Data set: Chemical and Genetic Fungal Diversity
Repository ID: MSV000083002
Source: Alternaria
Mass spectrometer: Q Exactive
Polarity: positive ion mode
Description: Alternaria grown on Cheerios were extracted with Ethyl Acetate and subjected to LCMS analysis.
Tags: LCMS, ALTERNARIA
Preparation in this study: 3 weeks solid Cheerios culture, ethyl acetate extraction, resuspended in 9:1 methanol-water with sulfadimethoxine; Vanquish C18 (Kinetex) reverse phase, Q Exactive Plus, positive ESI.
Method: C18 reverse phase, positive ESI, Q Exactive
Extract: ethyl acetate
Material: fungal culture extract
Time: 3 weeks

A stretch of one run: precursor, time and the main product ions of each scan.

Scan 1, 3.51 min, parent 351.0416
strong (>30%): 351.0405 316.0721
medium (5-30%): 333.0750 317.0757 315.0648 305.0561 288.0768 287.0695 254.0113
weak (<5%): 334.0779 333.1314 236.0005 179.1060 161.0957

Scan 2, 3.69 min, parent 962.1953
strong (>30%): 333.0748 325.0698 316.0708 315.0644 307.0592 287.0696
medium (5-30%): 455.0773 334.0785 305.0801 289.0492 288.0736 277.0851
weak (<5%): 437.0689 326.0743

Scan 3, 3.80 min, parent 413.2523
strong (>30%): 361.2003 327.1950 187.1477 159.1165 153.0544 145.1008 143.1063 139.0388 125.0958 121.1009 109.1010 107.0854 95.0854 86.0962

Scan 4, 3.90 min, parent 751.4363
strong (>30%): 387.2132
medium (5-30%): 388.2167 247.1664
weak (<5%): 248.1699

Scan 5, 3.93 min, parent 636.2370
strong (>30%): 636.2370 457.1434
medium (5-30%): 458.1457 442.0835 439.1329 278.0493 180.1013
weak (<5%): 472.1298 456.1490 440.1353 401.0801 362.0698 138.0910 124.0390

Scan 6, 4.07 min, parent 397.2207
strong (>30%): 379.2085 361.1986 343.1877 325.1790 243.1344 199.1147 198.1124 159.1165 145.1009 119.0852 109.1010 107.0854 95.0490 81.0698

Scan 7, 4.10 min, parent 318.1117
strong (>30%): 272.0801
medium (5-30%): 295.0959 290.0906 273.0835 254.0692 168.1016 161.0958
weak (<5%): 301.1423 283.1325 277.0851 255.1371 236.0578 229.0742 175.1113

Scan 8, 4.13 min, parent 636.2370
strong (>30%): 636.2376 457.1443
medium (5-30%): 458.1467 456.1508 442.0841 439.1326 278.0498 89.0596
weak (<5%): 438.1920 437.1843 420.1795 198.1121 180.1016 133.0858

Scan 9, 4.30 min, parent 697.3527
strong (>30%): 401.1923
medium (5-30%): 402.1957 319.1508 261.1456

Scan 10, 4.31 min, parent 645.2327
strong (>30%): 448.1278 392.0654
medium (5-30%): 449.1306 393.0684 345.0156 336.0031
weak (<5%): 604.1208 374.0551 350.0550 334.9947

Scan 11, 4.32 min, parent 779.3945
strong (>30%): 401.1924
medium (5-30%): 402.1956 261.1456

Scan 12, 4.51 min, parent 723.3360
strong (>30%): 723.3389 583.2926 377.1262 359.1154 237.0793
medium (5-30%): 443.2459 421.1886 403.2101 403.1756 402.1941 400.1421 378.1296 343.1505 255.0898

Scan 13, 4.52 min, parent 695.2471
strong (>30%): 695.2471 393.0984 375.0875 267.0309
medium (5-30%): 515.1317 514.1270 416.1140 394.1015 376.0907 374.0800 357.0761 356.0696 329.0825 235.0408

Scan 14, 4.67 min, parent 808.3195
strong (>30%): 611.2156 391.0703
medium (5-30%): 612.2186 471.1691 414.1115 396.1000 392.0714 351.0749 335.0077 307.0131 274.0646 230.0748 228.0592 121.1010

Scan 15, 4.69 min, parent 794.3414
strong (>30%): 597.2374 448.1281 392.0671 391.0702 258.0697
medium (5-30%): 598.2406 400.1317 393.0693 370.1216 336.0038 335.0078 307.0130 230.0748 228.0591

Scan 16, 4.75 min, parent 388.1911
strong (>30%): 388.1906 346.1806 345.1776 178.0835
medium (5-30%): 327.1670 179.0869
weak (<5%): 347.1832 328.1702

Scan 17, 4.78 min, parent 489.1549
strong (>30%): 448.1278 392.0653
medium (5-30%): 449.1310 393.0682 374.0551 345.0157 336.0032
weak (<5%): 391.0575 350.0549 334.9950 278.9819

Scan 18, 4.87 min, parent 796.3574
strong (>30%): 599.2527 459.2057 448.1280 392.0670
medium (5-30%): 600.2561 460.2093 449.1309 429.1952 402.1480 393.0692 391.0702 336.0035 307.0130 262.1010

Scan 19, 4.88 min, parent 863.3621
strong (>30%): 448.1283 392.0655
medium (5-30%): 666.2579 622.2315 604.2218 576.2267 469.1534 449.1317 425.1269 393.0683 336.0033
weak (<5%): 623.2362 394.0437 345.0160

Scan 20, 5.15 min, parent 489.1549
strong (>30%): 448.1277 392.0652
medium (5-30%): 449.1308 393.0681 374.0550 345.0157 336.0031
weak (<5%): 419.0889 391.0569 350.0546 334.9949 278.9817 180.1014

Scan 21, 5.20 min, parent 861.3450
strong (>30%): 664.2424 574.2109 448.1280 392.0654
medium (5-30%): 665.2457 620.2159 602.2061 575.2141 559.1881 531.1937 449.1310 413.0780 393.0683 336.0031

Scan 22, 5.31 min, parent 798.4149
strong (>30%): 438.2240
medium (5-30%): 439.2272 394.1978 384.1854 383.1819 243.1350
weak (<5%): 395.2014 385.1880 244.1385 163.0362

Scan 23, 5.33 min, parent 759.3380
strong (>30%): 759.3376 417.1573 399.1465 277.1104
medium (5-30%): 440.1731 435.1677 418.1607 353.1415 300.1262 295.1208 259.0998
weak (<5%): 441.1763 400.1500 381.1363

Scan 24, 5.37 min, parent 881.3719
strong (>30%): 622.2311 448.1279 392.0653
medium (5-30%): 684.2675 640.2416 623.2344 593.1931 578.2411 577.2340 549.2078 535.1871 449.1308 393.0682 336.0031

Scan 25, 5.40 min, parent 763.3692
strong (>30%): 763.3674 419.1727 401.1624 297.1363 279.1259
medium (5-30%): 442.1888 420.1762 417.1339 402.1661 302.1417 280.1295 277.0869 261.1147
weak (<5%): 309.0771

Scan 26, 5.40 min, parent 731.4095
strong (>30%): 385.1972 369.2024
medium (5-30%): 386.2006 370.2057 245.1505 229.1557 163.0361

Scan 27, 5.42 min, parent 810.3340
strong (>30%): 613.2308 416.1268 391.0700
medium (5-30%): 614.2337 473.1843 432.0964 417.1295 398.1164 392.0731 363.0754 335.0077 307.0129 294.0901 276.0796

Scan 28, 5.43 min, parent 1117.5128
strong (>30%): 684.2669 622.2310
medium (5-30%): 920.4094 858.3716 840.3604 814.3480 796.3436 666.2553 623.2344 593.1926 578.2410 577.2340 549.2090 535.1868

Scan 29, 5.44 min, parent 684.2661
strong (>30%): 622.2311
medium (5-30%): 666.2567 623.2347 604.2199 593.1931 578.2409 577.2344 563.2182 549.2101 535.1874 469.1530 326.0549 314.1868 285.0288

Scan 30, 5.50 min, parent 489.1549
strong (>30%): 448.1276 392.0652
medium (5-30%): 449.1308 393.0681 345.0156 336.0030
weak (<5%): 374.0548 350.0547 334.9944 278.9818
